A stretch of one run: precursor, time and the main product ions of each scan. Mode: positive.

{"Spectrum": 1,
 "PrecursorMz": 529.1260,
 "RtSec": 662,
 "mz": [55.9397, 91.0550, 100.9564, 105.0677, 149.0040, 165.0033, 173.9947, 174.9775, 176.0117, 176.0249, 176.9976, 192.0092, 192.0176, 204.0047, 220.0072, 220.0466, 230.0238, 234.9825, 246.0118, 247.0183, 248.0327, 274.0120, 292.0250, 294.0437, 367.0862, 367.1139, 385.0825, 411.0877, 413.0851, 413.1075, 441.1486, 457.0816, 457.1037, 485.1315, 485.1567, 529.1248],
 "intensity": [48, 61, 48, 65, 446, 143, 189, 63, 231, 148, 64, 221, 66, 182, 213, 248, 459, 73, 100, 75, 1000, 53, 502, 82, 61, 92, 62, 65, 65, 97, 201, 51, 102, 316, 70, 678]}

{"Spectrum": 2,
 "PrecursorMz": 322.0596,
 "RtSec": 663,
 "mz": [56.9677, 65.9669, 67.9842, 71.9526, 84.9580, 96.9813, 117.0021, 120.0784, 132.9914, 132.9993, 134.0025, 136.0781, 156.0194, 158.0270, 159.0132, 160.9853, 172.0119, 173.0258, 176.0376, 179.0285, 185.0309, 186.0221, 187.0397, 188.0377, 190.0172, 202.0108, 204.0262, 204.0377, 214.0529, 230.0607, 232.0686, 276.0408, 276.0640, 294.0767],
 "intensity": [269, 71, 22, 23, 50, 66, 66, 81, 324, 47, 94, 126, 34, 953, 68, 86, 71, 71, 997, 36, 55, 184, 397, 710, 724, 58, 125, 39, 1000, 61, 350, 123, 191, 46]}

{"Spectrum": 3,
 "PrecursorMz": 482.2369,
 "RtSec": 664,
 "mz": [70.0670, 72.0836, 86.0995, 116.0723, 120.0746, 133.0609, 155.0793, 172.1137, 177.0522, 193.0879, 211.0995, 222.1199, 226.1214, 245.1301, 254.1485, 339.1885, 339.2188, 339.2455, 367.2249, 367.2477, 482.2440],
 "intensity": [32, 87, 71, 55, 112, 59, 430, 67, 102, 356, 1000, 76, 289, 120, 714, 141, 307, 589, 711, 98, 450]}

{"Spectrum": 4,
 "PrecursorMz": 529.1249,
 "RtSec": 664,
 "mz": [91.0525, 120.0788, 132.9722, 149.0029, 176.0141, 192.0092, 204.0058, 204.0266, 220.0042, 220.0351, 230.0189, 230.0308, 246.0225, 247.0196, 247.0329, 248.0402, 251.1390, 266.0603, 274.0179, 292.0290, 385.0834, 413.1189, 413.1385, 441.1425, 457.0908, 457.1115, 457.1250],
 "intensity": [33, 29, 121, 75, 666, 375, 187, 50, 103, 26, 355, 106, 164, 27, 110, 1000, 83, 114, 260, 89, 103, 230, 35, 476, 280, 112, 75]}

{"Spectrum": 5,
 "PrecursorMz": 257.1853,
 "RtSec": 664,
 "mz": [56.9664, 57.0568, 67.9837, 68.0478, 69.0711, 70.0675, 86.0979, 91.0550, 103.0546, 116.0696, 120.0804, 121.0813, 144.1021, 158.0288, 176.0389, 187.0389, 188.0378, 190.0195, 192.1014, 204.0397, 214.0491, 214.0581, 232.0619],
 "intensity": [55, 20, 21, 24, 58, 827, 212, 24, 40, 46, 175, 24, 1000, 118, 125, 56, 54, 125, 64, 61, 37, 44, 22]}

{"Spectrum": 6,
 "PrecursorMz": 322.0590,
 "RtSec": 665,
 "mz": [56.9670, 65.9678, 67.9815, 71.9544, 84.9629, 128.0040, 131.0121, 149.0253, 156.0126, 158.0285, 160.0440, 176.0396, 187.0428, 188.0381, 190.0167, 204.0351, 214.0433, 214.0557, 232.0620, 276.0585],
 "intensity": [215, 33, 92, 69, 28, 69, 23, 199, 203, 803, 77, 700, 265, 1000, 714, 276, 74, 505, 481, 423]}

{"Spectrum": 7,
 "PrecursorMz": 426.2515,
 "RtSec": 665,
 "mz": [72.0866, 86.0926, 86.0997, 110.0700, 164.1234, 167.0968, 167.1074, 185.1640, 195.0895, 287.1147, 370.1705, 379.2414, 380.1530, 380.1915, 407.2368],
 "intensity": [100, 73, 330, 580, 253, 153, 51, 429, 193, 134, 304, 230, 1000, 385, 80]}

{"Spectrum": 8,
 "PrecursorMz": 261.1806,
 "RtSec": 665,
 "mz": [56.0534, 57.0386, 57.0724, 74.0622, 84.0500, 86.0978, 101.0669, 127.8851, 140.9638, 142.1248, 149.0046, 160.1354, 169.1280, 176.0116, 179.0597, 187.1442, 261.1846],
 "intensity": [153, 107, 36, 583, 129, 1000, 47, 35, 56, 37, 57, 622, 31, 21, 63, 257, 114]}

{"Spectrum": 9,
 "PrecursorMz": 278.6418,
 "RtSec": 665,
 "mz": [65.0414, 77.0433, 84.0803, 93.0315, 93.0770, 103.0570, 120.0806, 121.0285, 130.0881, 147.1043, 149.0227, 171.0379, 183.0277, 201.0474, 235.1159, 267.1491],
 "intensity": [56, 26, 47, 33, 23, 40, 105, 61, 25, 42, 1000, 22, 31, 124, 34, 24]}

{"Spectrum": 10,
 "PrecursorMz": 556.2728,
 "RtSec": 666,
 "mz": [86.0995, 120.0785, 129.1025, 130.0632, 166.0936, 235.1062, 235.1187, 307.1359, 455.1975, 472.2241, 556.2729],
 "intensity": [25, 93, 40, 41, 34, 14, 20, 16, 19, 116, 1000]}

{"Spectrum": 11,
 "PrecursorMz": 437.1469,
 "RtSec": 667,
 "mz": [120.0823, 139.9786, 150.0308, 155.9695, 164.9859, 209.0472, 211.0527, 237.0311, 267.0421, 267.0683, 269.0138, 269.0479, 269.0649, 282.0523, 283.0361, 295.0817, 309.1784, 313.0930, 316.2233, 322.1053, 322.1270, 322.1446, 350.1150, 352.1425, 368.1244, 378.1071, 392.2023, 396.0940, 396.1235],
 "intensity": [35, 103, 29, 40, 31, 34, 46, 281, 143, 104, 104, 39, 52, 107, 371, 27, 126, 84, 57, 29, 78, 43, 578, 45, 296, 131, 31, 32, 1000]}

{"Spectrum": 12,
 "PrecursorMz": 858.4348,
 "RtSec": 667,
 "mz": [240.0919, 240.1051, 299.1746, 325.1952, 353.1785, 354.1772, 354.1901, 412.2311, 438.2690, 439.2652, 467.2776, 467.2904, 524.2901, 524.2998, 619.3463, 651.3250, 652.2996, 652.3361, 652.3704, 739.3801, 822.4075, 840.3668, 840.3961, 840.4302, 858.4429],
 "intensity": [94, 156, 35, 327, 512, 152, 57, 164, 84, 85, 131, 131, 231, 92, 151, 206, 154, 618, 155, 576, 116, 175, 117, 351, 1000]}

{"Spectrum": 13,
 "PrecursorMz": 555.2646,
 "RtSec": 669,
 "mz": [86.0932, 86.0979, 120.0813, 166.0778, 166.0960, 192.0719, 195.0747, 200.1284, 211.1037, 214.0765, 241.0898, 267.1176, 278.1567, 279.1719, 285.1445, 288.1372, 306.1341, 308.1479, 326.1639, 326.1869, 336.1552, 354.1483, 386.1701, 393.1961, 453.1954, 471.1956, 471.2225, 483.2156, 501.2151, 501.2440, 502.2045],
 "intensity": [327, 44, 52, 303, 303, 521, 197, 466, 137, 275, 73, 154, 471, 79, 318, 240, 329, 248, 552, 85, 647, 266, 92, 93, 400, 408, 715, 930, 632, 1000, 422]}

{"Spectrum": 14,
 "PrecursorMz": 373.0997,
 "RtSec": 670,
 "mz": [73.0474, 74.0520, 75.0456, 147.0586, 149.0411, 176.9837, 178.9700, 185.1239, 206.9904, 248.9921, 250.9701, 250.9890, 251.9694, 252.9615, 266.9985, 267.0125, 267.9948, 268.9987, 281.0524, 283.0435, 355.0689, 357.0533, 357.0666, 357.0825],
 "intensity": [257, 114, 64, 54, 72, 39, 79, 40, 106, 70, 164, 70, 141, 397, 277, 121, 338, 1000, 74, 286, 28, 56, 195, 125]}

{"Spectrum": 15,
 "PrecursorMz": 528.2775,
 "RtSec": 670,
 "mz": [141.0743, 145.0979, 149.0927, 157.0992, 161.0963, 164.1088, 171.1116, 183.1196, 199.1456, 205.0984, 223.1421, 225.1613, 225.1738, 235.1440, 243.1675, 251.1462, 257.1877, 269.1891, 271.1762, 273.1439, 285.1789, 287.1940, 287.2070, 289.1663, 303.1900, 303.2047, 305.2068, 313.1902, 327.1629, 331.1893, 349.1990, 349.2138, 444.1983, 444.2174, 474.2209, 510.2360],
 "intensity": [76, 191, 104, 133, 188, 136, 139, 272, 60, 121, 95, 95, 64, 65, 99, 453, 136, 348, 314, 140, 429, 358, 214, 216, 221, 314, 830, 112, 77, 1000, 396, 79, 67, 268, 369, 192]}

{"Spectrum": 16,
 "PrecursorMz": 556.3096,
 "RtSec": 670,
 "mz": [276.1352, 287.2056, 349.2056, 349.2214, 472.2156],
 "intensity": [197, 302, 333, 56, 1000]}

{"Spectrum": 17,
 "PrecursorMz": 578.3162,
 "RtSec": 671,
 "mz": [70.0669, 120.0839, 187.1505, 217.1321, 245.1249, 358.2140, 459.2671, 560.3000, 578.3140],
 "intensity": [130, 76, 47, 715, 977, 66, 520, 246, 1000]}

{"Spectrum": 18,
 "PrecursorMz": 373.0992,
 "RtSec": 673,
 "mz": [73.0480, 75.0413, 75.0535, 147.0657, 149.0470, 207.0238, 224.9302, 250.9805, 251.9664, 252.9629, 252.9718, 266.9987, 267.0144, 267.0209, 268.0006, 268.9987, 270.9820, 283.0603, 357.0641],
 "intensity": [337, 27, 27, 28, 57, 22, 93, 37, 394, 295, 244, 366, 51, 89, 355, 1000, 38, 104, 263]}

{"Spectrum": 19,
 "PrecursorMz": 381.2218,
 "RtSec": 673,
 "mz": [58.0708, 74.0604, 86.0984, 87.0988, 101.0687, 120.0795, 126.1275, 142.1214, 143.1199, 166.0798, 187.1438, 188.1447, 198.1320, 215.1342, 216.1419, 223.0577],
 "intensity": [26, 29, 349, 102, 152, 55, 38, 180, 161, 108, 823, 1000, 71, 197, 74, 75]}

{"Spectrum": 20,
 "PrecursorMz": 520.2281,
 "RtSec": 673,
 "mz": [72.0808, 81.0337, 120.0843, 136.0747, 150.0858, 164.0635, 164.0725, 166.0855, 174.0435, 183.1067, 183.1192, 192.0628, 195.1152, 202.0597, 211.1080, 220.0600, 228.0885, 233.1291, 261.1322, 275.1343, 279.1474, 281.0404, 291.1408, 307.1153, 307.1406, 326.9586, 327.9622, 337.1264, 355.1472, 376.1913, 386.1621, 454.1997, 466.2022, 484.2122, 503.3108],
 "intensity": [115, 61, 553, 53, 276, 173, 58, 1000, 89, 275, 92, 935, 283, 128, 164, 584, 136, 138, 474, 935, 151, 113, 154, 158, 40, 163, 82, 166, 170, 853, 621, 433, 438, 198, 152]}

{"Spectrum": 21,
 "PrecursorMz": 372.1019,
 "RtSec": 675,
 "mz": [73.0497, 74.0507, 129.0576, 130.0599, 147.0766, 149.0438, 150.0463, 178.9832, 179.9574, 179.9637, 190.9986, 192.9706, 208.0284, 223.9420, 248.9917, 249.9861, 250.9699, 251.9691, 265.0186, 266.0219, 266.9994, 267.9999, 282.0507, 327.0967, 356.0778],
 "intensity": [392, 40, 53, 53, 45, 68, 68, 50, 37, 87, 39, 26, 67, 42, 117, 191, 339, 368, 114, 167, 350, 1000, 180, 118, 711]}

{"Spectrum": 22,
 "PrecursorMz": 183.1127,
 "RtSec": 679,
 "mz": [51.9413, 55.9382, 56.9444, 71.9343, 72.9374, 77.0397, 80.9818, 89.0402, 96.9325, 97.9665, 98.9833, 100.9301, 105.0330, 115.0576, 168.0716],
 "intensity": [20, 406, 1000, 72, 252, 272, 203, 316, 139, 195, 168, 212, 202, 270, 109]}

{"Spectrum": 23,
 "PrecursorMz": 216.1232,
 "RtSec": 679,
 "mz": [53.0430, 70.0703, 106.0711, 126.0883, 126.0963, 152.1020, 198.1068, 216.1260],
 "intensity": [63, 72, 89, 242, 193, 53, 1000, 854]}

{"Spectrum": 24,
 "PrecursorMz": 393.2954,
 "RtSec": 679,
 "mz": [86.1002, 91.0573, 149.0231, 150.0275, 246.1644],
 "intensity": [151, 78, 299, 1000, 896]}

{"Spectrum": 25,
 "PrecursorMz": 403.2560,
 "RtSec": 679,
 "mz": [86.0969, 143.1196, 187.1477, 233.1531],
 "intensity": [71, 1000, 416, 464]}

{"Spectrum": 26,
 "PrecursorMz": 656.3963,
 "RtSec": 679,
 "mz": [130.0431, 169.1363, 185.0860, 197.1255, 260.1614, 266.1503, 284.1669, 379.2411, 397.2426, 510.3180],
 "intensity": [30, 103, 180, 185, 85, 538, 312, 154, 1000, 597]}

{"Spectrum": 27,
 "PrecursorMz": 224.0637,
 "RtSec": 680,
 "mz": [73.0475, 74.0502, 75.0261, 76.0222, 96.9422, 109.0576, 116.0024, 118.9934, 120.0003, 133.0057, 134.0200, 162.9687, 163.9681, 165.9879, 176.9790, 179.9617, 189.9837, 191.0019, 191.9996, 196.1241, 207.0300, 208.0331, 210.0028],
 "intensity": [45, 59, 64, 42, 42, 33, 57, 92, 110, 49, 25, 41, 149, 109, 85, 43, 88, 198, 1000, 59, 84, 744, 123]}

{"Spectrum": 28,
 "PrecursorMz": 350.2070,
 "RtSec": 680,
 "mz": [69.0723, 72.0791, 72.0847, 86.0979, 91.0574, 103.0540, 120.0814, 157.1328, 166.0851, 185.1318, 191.1251, 237.1237],
 "intensity": [101, 28, 38, 1000, 65, 28, 645, 531, 650, 225, 69, 550]}

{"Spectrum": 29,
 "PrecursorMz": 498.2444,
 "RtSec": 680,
 "mz": [70.0696, 93.0756, 120.0833, 155.0858, 171.1163, 173.0927, 194.1114, 212.1224, 225.0892, 226.0695, 230.1245, 230.1566, 255.1088, 261.1167, 269.1470, 301.1124, 307.1199, 331.1252, 346.1585, 346.1861, 409.1282, 414.1744, 414.2042, 426.1979, 444.2056, 444.2411, 452.1061, 462.2266, 480.2550],
 "intensity": [34, 26, 90, 51, 54, 36, 76, 119, 82, 62, 41, 83, 22, 99, 45, 664, 96, 211, 76, 51, 111, 83, 1000, 437, 202, 86, 116, 88, 60]}

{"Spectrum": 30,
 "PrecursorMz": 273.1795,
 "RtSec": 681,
 "mz": [55.0591, 55.0666, 57.0579, 72.0832, 86.0972, 114.0915, 132.1027, 142.0911, 164.9931, 225.0224, 227.0353, 273.1768],
 "intensity": [165, 55, 75, 1000, 619, 461, 43, 147, 32, 111, 353, 855]}

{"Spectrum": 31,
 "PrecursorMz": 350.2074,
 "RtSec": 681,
 "mz": [57.0755, 58.0692, 69.0714, 69.0769, 72.0832, 86.0985, 120.0799, 120.0932, 157.1294, 157.1378, 166.0779, 166.0884, 185.1283, 212.0729, 227.0401, 237.1210],
 "intensity": [39, 40, 58, 22, 103, 1000, 453, 57, 496, 130, 123, 366, 354, 51, 26, 557]}

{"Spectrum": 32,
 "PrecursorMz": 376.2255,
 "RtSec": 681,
 "mz": [70.0693, 86.0986, 104.0538, 120.0932, 150.0533, 199.1832, 227.1724, 227.1825, 263.1387, 271.9848],
 "intensity": [54, 933, 131, 188, 53, 1000, 291, 291, 314, 212]}

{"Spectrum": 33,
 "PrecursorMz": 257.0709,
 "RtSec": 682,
 "mz": [55.0594, 72.0845, 84.0458, 183.1073, 211.0641, 229.0777],
 "intensity": [39, 360, 314, 430, 1000, 240]}

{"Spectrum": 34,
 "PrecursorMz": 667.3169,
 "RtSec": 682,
 "mz": [70.0667, 143.0843, 164.0628, 198.0868, 228.1020, 229.1406, 229.1574, 255.1096, 264.1211, 267.0025, 273.1197, 282.1255, 327.1296, 327.1474, 329.1513, 339.1358, 355.1270, 357.1428, 367.1146, 385.1365, 403.1482, 421.1593, 515.2355, 583.2644, 583.2969, 595.2695, 595.2962, 613.2365, 613.2820, 613.3326, 631.2857, 631.3106, 649.2784, 649.3030, 649.3222, 667.3203],
 "intensity": [66, 78, 42, 65, 98, 90, 518, 91, 215, 62, 134, 55, 380, 69, 59, 90, 371, 366, 83, 425, 158, 100, 55, 527, 117, 159, 66, 74, 1000, 67, 102, 75, 104, 152, 110, 398]}

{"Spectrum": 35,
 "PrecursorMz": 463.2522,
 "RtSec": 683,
 "mz": [70.0672, 207.0362, 229.1560, 263.1396, 281.0620, 399.0052, 463.2517],
 "intensity": [91, 14, 71, 436, 16, 57, 1000]}

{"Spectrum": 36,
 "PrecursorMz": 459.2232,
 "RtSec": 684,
 "mz": [86.1014, 88.0379, 130.0627, 144.0849, 144.1086, 158.0944, 158.1034, 168.0800, 170.0583, 185.1022, 196.0744, 213.1255, 233.1530, 257.0996, 285.1132, 298.1982, 326.1845],
 "intensity": [277, 40, 73, 102, 205, 854, 402, 828, 56, 695, 537, 186, 260, 341, 324, 441, 1000]}

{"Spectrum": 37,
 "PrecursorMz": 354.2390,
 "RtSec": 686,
 "mz": [70.0667, 86.0965, 98.0562, 98.0631, 139.1107, 144.0978, 144.1068, 183.1501, 211.1423, 241.1547, 354.2427],
 "intensity": [820, 160, 31, 41, 49, 355, 175, 528, 372, 1000, 177]}

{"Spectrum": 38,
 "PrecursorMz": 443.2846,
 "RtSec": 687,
 "mz": [70.0701, 101.0696, 171.1069, 183.1485, 187.1407, 199.0987, 215.1389, 443.2821],
 "intensity": [122, 73, 96, 297, 1000, 825, 107, 923]}

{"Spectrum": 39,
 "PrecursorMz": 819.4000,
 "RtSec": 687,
 "mz": [175.1111, 305.1607, 383.1943, 392.1743, 579.3115, 672.3031, 672.3304, 819.4062],
 "intensity": [8, 25, 25, 13, 50, 33, 107, 1000]}

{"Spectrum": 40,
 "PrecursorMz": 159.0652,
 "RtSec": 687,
 "mz": [55.9355, 56.9430, 71.9284, 72.9379, 76.9261, 89.9377, 144.0706],
 "intensity": [363, 114, 239, 1000, 53, 43, 55]}

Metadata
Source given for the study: vinegar
MS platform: Agilent 5977B,  TripleTOF5600
Material: commercial vinegar
Dataset: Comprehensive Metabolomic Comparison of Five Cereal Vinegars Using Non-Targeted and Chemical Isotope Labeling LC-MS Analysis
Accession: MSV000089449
